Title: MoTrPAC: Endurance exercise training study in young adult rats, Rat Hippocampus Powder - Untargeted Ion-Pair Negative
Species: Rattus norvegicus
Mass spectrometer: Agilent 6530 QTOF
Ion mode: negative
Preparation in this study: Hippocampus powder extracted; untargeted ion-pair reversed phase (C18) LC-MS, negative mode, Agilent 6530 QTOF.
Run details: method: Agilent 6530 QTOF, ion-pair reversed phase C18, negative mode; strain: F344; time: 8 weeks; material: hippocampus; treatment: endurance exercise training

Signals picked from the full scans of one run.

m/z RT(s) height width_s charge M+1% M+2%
607.000 449 2.0e3 8 - - -
552.063 449 1.9e3 8 - - -
601.106 449 1.8e3 8 - - -
574.046 449 1.2e3 6 - - -
87.009 449 1.1e3 11 - - -
993.036 449 9.9e2 9 - - -
1008.008 449 9.2e2 12 - - -
459.030 450 3.3e3 7 - - -
481.009 450 3.1e3 9 - - -
733.011 450 2.2e3 5 - - -
1024.007 450 2.2e3 7 1 35 -
497.000 450 1.2e3 13 - - -
600.978 450 1.1e3 10 - - -
985.004 450 1.0e3 13 - - -
826.047 450 9.6e2 6 - - -
425.003 450 9.4e2 8 - - -
103.004 451 2.3e3 7 - - -
281.080 451 2.1e3 9 - - -
602.108 451 1.3e3 9 - - -
741.042 451 1.1e3 8 - - -
502.995 451 1.0e3 5 - - -
616.975 451 1.0e3 5 - - -
580.127 452 2.9e3 6 1 23 -
350.110 452 2.2e3 9 - - -
550.111 452 1.8e3 6 - - -
763.022 452 1.2e3 14 - - -
590.998 452 1.2e3 8 - - -
484.083 452 1.2e3 12 - - -
232.083 453 1.2e3 5 - - -
458.986 453 1.0e3 9 - - -
187.981 454 1.4e3 15 - - -
610.140 454 1.1e3 7 - - -
611.143 454 1.1e3 27 - - -
524.981 454 9.5e2 12 - - -
511.022 455 2.1e3 17 - - -
463.011 456 1.2e3 26 - - -
793.030 456 9.8e2 24 - - -
61.989 457 3.2e3 14 - - -
505.000 457 1.9e3 10 - - -
423.003 457 1.7e3 9 - - -
221.030 457 1.6e3 8 - - -
473.031 457 1.3e3 6 - - -
572.989 457 1.3e3 19 - - -
132.924 457 1.2e3 29 - - -
490.987 457 1.0e3 21 - - -
481.056 457 9.4e2 4 - - -
422.996 458 1.4e3 8 - - -
482.978 458 1.0e3 14 - - -
654.991 458 9.5e2 11 - - -
957.963 458 9.3e2 11 - - -
116.929 459 2.9e3 13 - - -
130.944 460 3.1e3 20 - - -
564.085 460 2.2e3 8 - - -
500.001 460 1.7e3 5 - - -
912.111 460 1.3e3 11 - - -
498.982 460 1.2e3 13 - - -
577.016 460 1.1e3 5 - - -
1052.949 460 9.9e2 18 - - -
630.099 461 3.2e3 6 - - -
801.165 461 2.9e3 5 1 28 -
823.147 461 1.9e3 5 - - -
652.081 461 1.9e3 5 - - -
622.118 461 1.6e3 5 - - -
558.069 461 1.4e3 7 - - -
644.099 461 1.2e3 5 - - -
956.117 461 1.2e3 5 - - -
463.074 461 1.2e3 10 - - -
704.990 461 1.0e3 8 - - -
707.140 461 9.7e2 5 - - -
720.084 461 9.3e2 6 - - -
482.082 462 4.1e3 6 1 28 -
726.101 462 2.8e3 6 1 42 32
757.203 462 2.7e3 4 1 47 -
476.068 462 2.6e3 6 - - -
498.053 462 2.5e3 7 1 23 -
478.022 462 2.3e3 8 - - -
303.032 462 2.3e3 11 - - -
685.154 462 2.0e3 4 - - -
527.010 462 1.8e3 14 - - -
748.084 462 1.7e3 4 - - -
742.065 462 1.7e3 5 - - -
817.130 462 1.6e3 4 - - -
479.032 462 1.5e3 5 - - -
214.181 462 1.4e3 16 - - -
306.074 462 1.3e3 9 - - -
890.126 462 1.2e3 11 - - -
824.065 462 1.1e3 7 - - -
1062.075 462 1.1e3 6 - - -
555.032 462 1.1e3 9 - - -
780.062 462 1.0e3 5 - - -
426.025 462 1.0e3 8 - - -
585.043 463 3.7e3 7 - - -
682.090 463 3.7e3 7 - - -
920.137 463 2.8e3 7 - - -
986.128 463 2.3e3 6 - - -
1008.113 463 1.6e3 7 1 53 -
358.947 463 1.5e3 12 - - -
1061.192 463 1.4e3 4 - - -
511.226 463 1.3e3 6 - - -
943.109 463 1.1e3 7 - - -
922.133 463 1.1e3 10 - - -
934.089 463 1.1e3 6 - - -
566.089 463 1.0e3 7 - - -
115.921 463 9.5e2 16 - - -
496.191 463 9.5e2 10 - - -
607.027 464 3.2e3 6 - - -
489.039 464 2.6e3 9 - - -
445.010 464 2.2e3 9 - - -
942.122 464 2.2e3 8 - - -
423.025 464 1.7e3 10 - - -
889.038 464 1.7e3 5 - - -
563.061 464 1.4e3 4 - - -
609.014 464 1.3e3 8 - - -
676.075 464 1.2e3 10 - - -
958.090 464 9.3e2 6 - - -
541.033 465 3.3e3 7 - - -
268.916 465 2.7e3 13 - - -
438.992 465 2.6e3 9 - - -
520.995 465 1.9e3 12 - - -
363.008 465 1.9e3 8 - - -
563.012 465 1.4e3 8 - - -
867.054 465 1.3e3 6 - - -
570.078 466 2.3e3 7 - - -
592.060 466 1.4e3 5 - - -
823.046 466 1.3e3 6 - - -
830.107 466 1.3e3 6 - - -
472.983 466 9.9e2 7 - - -
620.991 466 9.8e2 6 - - -
1015.022 466 9.8e2 6 - - -
429.021 467 3.4e3 8 - - -
451.002 467 2.6e3 7 - - -
801.062 467 1.8e3 6 - - -
96.970 467 1.7e3 12 - - -
168.991 467 1.6e3 8 - - -
711.032 467 1.6e3 6 - - -
733.013 467 1.2e3 5 - - -
1041.040 468 3.3e3 4 - - -
965.999 468 2.8e3 4 - - -
996.011 468 1.6e3 3 - - -
516.996 468 1.4e3 5 - - -
1064.995 468 1.2e3 8 - - -
967.019 470 1.7e3 10 - - -
887.049 470 1.4e3 6 - - -
481.014 470 1.2e3 8 - - -
511.037 471 2.3e3 7 - - -
797.021 471 2.3e3 5 - - -
775.036 471 2.2e3 4 - - -
724.115 471 1.6e3 5 - - -
338.989 471 1.4e3 9 - - -
612.983 471 1.3e3 7 - - -
1143.035 471 1.2e3 10 - - -
1031.026 472 3.2e3 6 - - -
685.012 472 2.3e3 6 - - -
1121.051 472 1.7e3 6 - - -
429.989 472 1.4e3 6 - - -
536.991 472 1.4e3 7 - - -
1052.998 472 1.4e3 7 - - -
560.198 472 1.3e3 7 - - -
1049.027 472 1.2e3 6 - - -
627.017 472 1.1e3 9 - - -
1099.075 472 1.1e3 6 - - -
575.028 472 1.1e3 9 - - -
442.986 472 1.0e3 7 - - -
1189.100 472 9.6e2 6 - - -
691.028 473 3.5e3 7 1 25 -
1185.059 473 3.2e3 7 1 53 28
1163.080 473 2.9e3 6 1 45 26
767.022 473 2.8e3 5 1 24 -
1009.048 473 2.2e3 5 - - -
449.058 473 2.1e3 7 - - -
553.047 473 2.1e3 8 - - -
1113.039 473 2.1e3 7 1 47 -
789.003 473 2.1e3 7 - - -
627.064 473 2.0e3 6 - - -
405.031 473 2.0e3 7 - - -
423.968 473 1.9e3 7 - - -
706.994 473 1.8e3 7 - - -
427.015 473 1.8e3 7 - - -
524.983 473 1.6e3 6 - - -
745.032 473 1.5e3 6 - - -
842.052 473 1.4e3 6 - - -
958.997 473 1.4e3 9 - - -
946.005 473 1.3e3 7 - - -
1036.035 473 1.2e3 7 - - -
606.983 473 1.1e3 8 - - -
1135.018 473 1.0e3 6 1 64 87
921.046 473 1.0e3 5 - - -
471.039 473 1.0e3 7 - - -
939.978 473 1.0e3 4 - - -
520.974 473 9.7e2 8 - - -
503.000 474 2.7e3 7 - - -
492.983 474 2.1e3 7 - - -
769.989 474 1.6e3 6 - - -
1037.047 474 1.6e3 9 - - -
599.985 474 1.5e3 7 - - -
945.038 474 1.2e3 8 - - -
854.993 474 1.1e3 7 - - -
713.009 474 1.1e3 7 - - -
1101.053 474 1.0e3 6 - - -
700.154 474 1.0e3 7 - - -
